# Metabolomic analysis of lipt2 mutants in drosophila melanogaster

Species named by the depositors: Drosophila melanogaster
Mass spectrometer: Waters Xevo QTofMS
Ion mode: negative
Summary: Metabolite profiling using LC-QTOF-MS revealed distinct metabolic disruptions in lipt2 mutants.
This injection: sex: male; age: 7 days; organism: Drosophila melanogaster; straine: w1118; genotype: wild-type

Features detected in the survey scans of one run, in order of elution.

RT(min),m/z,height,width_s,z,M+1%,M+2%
17.15,178.943,1.3e1,7,-,-,-
17.15,686.885,8.6e0,6,-,-,-
17.16,556.940,2.3e1,3,-,-,-
17.16,558.933,1.6e1,3,-,-,-
17.16,645.932,7.6e0,4,-,-,-
17.17,400.952,3.3e1,5,-,-,-
17.17,544.925,1.4e1,6,-,-,-
17.18,388.935,2.1e1,6,-,-,-
17.20,459.941,9.1e0,5,-,-,-
17.21,159.954,2.3e1,5,-,-,-
17.21,404.938,1.1e1,6,-,-,-
17.21,183.963,8.1e0,7,-,-,-
17.21,506.929,5.9e0,6,-,-,-
17.23,159.957,2.4e1,6,-,-,-
17.24,203.943,3.3e1,6,-,-,-
17.24,390.948,1.7e1,6,-,-,-
17.25,359.905,7.1e0,6,-,-,-
17.25,342.952,5.0e0,6,-,-,-
17.27,229.953,2.0e1,6,-,-,-
17.27,372.925,1.5e1,5,-,-,-
17.27,424.927,1.0e1,4,-,-,-
17.27,313.985,8.1e0,4,-,-,-
17.28,172.943,2.9e1,17,-,-,-
17.28,128.955,2.3e1,13,-,-,-
17.28,154.930,1.6e1,9,-,-,-
17.28,112.987,1.5e1,10,-,-,-
17.28,374.920,1.4e1,6,-,-,-
17.28,312.920,6.1e0,6,-,-,-
17.29,220.919,2.7e1,6,-,-,-
17.29,160.921,2.5e1,8,-,-,-
17.29,196.985,1.1e1,8,-,-,-
17.29,588.879,1.0e1,6,-,-,-
17.29,380.918,8.4e0,6,-,-,-
17.29,308.952,7.5e0,5,-,-,-
17.29,328.917,6.1e0,8,-,-,-
17.30,170.944,3.8e1,13,-,-,-
17.30,158.920,3.2e1,6,-,-,-
17.30,185.964,3.1e1,8,-,-,-
17.30,214.936,2.5e1,14,-,-,-
17.30,112.941,1.6e1,6,-,-,-
